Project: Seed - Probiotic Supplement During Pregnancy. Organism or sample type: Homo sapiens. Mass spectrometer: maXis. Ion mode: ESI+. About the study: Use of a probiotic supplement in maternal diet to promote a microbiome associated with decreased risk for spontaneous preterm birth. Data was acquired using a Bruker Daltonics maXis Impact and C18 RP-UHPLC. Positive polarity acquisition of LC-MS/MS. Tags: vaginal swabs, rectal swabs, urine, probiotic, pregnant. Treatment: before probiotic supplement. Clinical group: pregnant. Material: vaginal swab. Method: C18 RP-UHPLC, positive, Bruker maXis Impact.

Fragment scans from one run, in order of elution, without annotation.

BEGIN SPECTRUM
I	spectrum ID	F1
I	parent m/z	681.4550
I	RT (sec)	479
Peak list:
353.279(723)
365.135(1105)
679.436(2299)
681.458(10000)
END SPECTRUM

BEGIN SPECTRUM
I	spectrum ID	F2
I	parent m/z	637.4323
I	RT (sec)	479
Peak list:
311.293(580)
634.458(460)
635.410(552)
637.431(10000)
END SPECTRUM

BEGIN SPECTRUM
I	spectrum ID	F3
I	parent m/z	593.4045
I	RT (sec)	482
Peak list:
133.084(504)
590.431(1061)
591.306(452)
591.379(850)
591.452(587)
591.864(446)
593.405(10000)
END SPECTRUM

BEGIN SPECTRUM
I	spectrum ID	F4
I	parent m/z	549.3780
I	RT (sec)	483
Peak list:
546.412(491)
547.364(1381)
549.379(10000)
END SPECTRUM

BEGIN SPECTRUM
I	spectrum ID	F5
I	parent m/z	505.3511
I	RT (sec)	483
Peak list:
501.385(275)
502.382(374)
505.350(10000)
END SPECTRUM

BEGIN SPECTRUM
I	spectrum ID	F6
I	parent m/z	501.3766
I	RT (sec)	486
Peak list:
498.277(621)
499.279(522)
499.380(936)
501.378(10000)
END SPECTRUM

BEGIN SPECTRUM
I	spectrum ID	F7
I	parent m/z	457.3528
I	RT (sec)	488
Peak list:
457.352(10000)
END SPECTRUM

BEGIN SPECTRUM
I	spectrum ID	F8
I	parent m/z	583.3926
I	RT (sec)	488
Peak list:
581.367(530)
583.395(10000)
END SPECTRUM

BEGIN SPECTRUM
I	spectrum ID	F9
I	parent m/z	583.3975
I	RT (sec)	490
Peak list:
135.002(566)
217.124(414)
558.024(392)
581.384(344)
583.396(10000)
END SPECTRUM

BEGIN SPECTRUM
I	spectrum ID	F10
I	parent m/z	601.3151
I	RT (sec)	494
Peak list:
159.018(236)
179.067(928)
213.030(345)
215.045(203)
233.089(144)
241.024(252)
259.034(1794)
287.104(157)
315.097(4680)
316.098(517)
369.107(288)
371.123(174)
389.130(190)
397.105(164)
443.177(346)
471.178(1085)
472.185(197)
499.246(1313)
500.257(239)
501.262(383)
527.239(1666)
528.245(474)
529.248(183)
545.253(1731)
546.253(995)
599.447(200)
601.315(10000)
END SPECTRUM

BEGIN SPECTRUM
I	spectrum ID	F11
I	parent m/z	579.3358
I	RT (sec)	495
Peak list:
152.992(381)
162.977(585)
180.988(5425)
181.990(303)
188.994(349)
216.989(1533)
219.004(1006)
234.999(2467)
237.051(995)
244.982(1736)
245.987(334)
262.994(10000)
263.999(611)
293.116(301)
319.058(1398)
375.121(652)
393.133(310)
449.193(603)
END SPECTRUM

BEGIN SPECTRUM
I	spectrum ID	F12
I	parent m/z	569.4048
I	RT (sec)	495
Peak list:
567.379(1194)
569.404(10000)
END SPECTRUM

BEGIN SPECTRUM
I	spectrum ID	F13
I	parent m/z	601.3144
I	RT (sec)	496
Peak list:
159.017(635)
179.066(2329)
180.071(216)
213.028(257)
215.041(324)
231.037(182)
241.023(271)
259.033(2474)
260.037(389)
315.096(5410)
316.099(759)
369.109(177)
371.123(218)
425.166(193)
427.193(347)
443.181(611)
445.201(315)
453.165(168)
471.180(1128)
472.178(388)
499.247(1923)
500.248(421)
501.258(647)
527.240(2369)
528.242(637)
545.253(1455)
546.254(723)
601.313(10000)
END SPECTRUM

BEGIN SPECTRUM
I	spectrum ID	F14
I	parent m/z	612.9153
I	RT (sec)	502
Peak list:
611.378(965)
612.915(10000)
END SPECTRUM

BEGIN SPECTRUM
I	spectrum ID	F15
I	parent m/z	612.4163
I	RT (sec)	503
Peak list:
283.261(218)
609.345(1039)
610.343(495)
612.415(10000)
END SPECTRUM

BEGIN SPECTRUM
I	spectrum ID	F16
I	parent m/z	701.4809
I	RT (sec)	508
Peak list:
701.486(10000)
END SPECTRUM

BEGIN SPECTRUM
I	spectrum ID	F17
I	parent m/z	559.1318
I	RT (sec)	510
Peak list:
559.133(10000)
559.363(199)
END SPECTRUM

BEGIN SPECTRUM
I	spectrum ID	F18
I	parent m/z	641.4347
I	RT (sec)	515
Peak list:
80.939(410)
283.261(767)
639.444(511)
641.435(10000)
END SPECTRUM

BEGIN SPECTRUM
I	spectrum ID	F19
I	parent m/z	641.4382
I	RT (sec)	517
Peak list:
311.291(259)
638.412(244)
641.436(10000)
END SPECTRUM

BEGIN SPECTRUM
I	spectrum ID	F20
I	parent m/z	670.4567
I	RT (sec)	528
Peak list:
670.459(10000)
END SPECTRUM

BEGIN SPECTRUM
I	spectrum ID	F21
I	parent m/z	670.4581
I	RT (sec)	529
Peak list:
670.384(324)
670.458(10000)
END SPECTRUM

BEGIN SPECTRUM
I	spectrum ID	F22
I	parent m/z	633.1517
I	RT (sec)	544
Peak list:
223.063(98)
225.059(114)
227.038(77)
266.975(64)
267.004(64)
281.054(152)
283.046(94)
286.012(144)
286.998(66)
299.064(127)
343.015(84)
355.066(162)
356.073(172)
357.063(316)
358.063(78)
373.090(82)
633.151(10000)
END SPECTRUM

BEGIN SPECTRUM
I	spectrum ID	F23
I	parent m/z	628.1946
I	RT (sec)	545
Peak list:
223.062(3704)
224.062(1268)
225.043(2443)
266.998(3047)
281.051(2318)
282.050(1088)
283.046(728)
285.008(2781)
297.078(744)
299.058(955)
341.017(1801)
355.068(10000)
356.068(2350)
357.068(1511)
359.032(1261)
360.029(697)
361.021(728)
371.097(1566)
429.089(1582)
END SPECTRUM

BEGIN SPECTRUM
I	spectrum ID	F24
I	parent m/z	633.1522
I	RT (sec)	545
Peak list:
133.316(400)
184.886(360)
633.149(10000)
END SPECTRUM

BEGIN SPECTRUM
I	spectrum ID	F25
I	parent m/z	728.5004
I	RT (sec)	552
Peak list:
184.075(183)
725.161(375)
725.501(508)
725.830(795)
726.163(604)
728.500(10000)
END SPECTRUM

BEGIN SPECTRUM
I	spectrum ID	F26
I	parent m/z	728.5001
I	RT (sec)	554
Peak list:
725.492(318)
725.831(426)
726.162(211)
726.504(101)
728.499(10000)
END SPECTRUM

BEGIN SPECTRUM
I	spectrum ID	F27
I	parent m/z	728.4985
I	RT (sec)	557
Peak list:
184.072(87)
337.102(346)
338.106(125)
725.484(450)
725.827(495)
726.161(411)
726.498(145)
728.499(10000)
END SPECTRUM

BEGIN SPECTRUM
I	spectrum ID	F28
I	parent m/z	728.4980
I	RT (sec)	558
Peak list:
284.816(261)
337.114(214)
392.299(142)
725.497(1038)
725.833(1429)
726.165(880)
726.497(322)
726.827(181)
728.498(10000)
END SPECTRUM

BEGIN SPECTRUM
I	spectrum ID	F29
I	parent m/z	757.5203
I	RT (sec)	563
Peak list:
184.073(939)
284.810(210)
757.521(10000)
END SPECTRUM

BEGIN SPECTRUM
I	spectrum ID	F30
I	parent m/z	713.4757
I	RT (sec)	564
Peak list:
101.097(483)
157.104(493)
409.261(414)
445.276(440)
713.474(10000)
END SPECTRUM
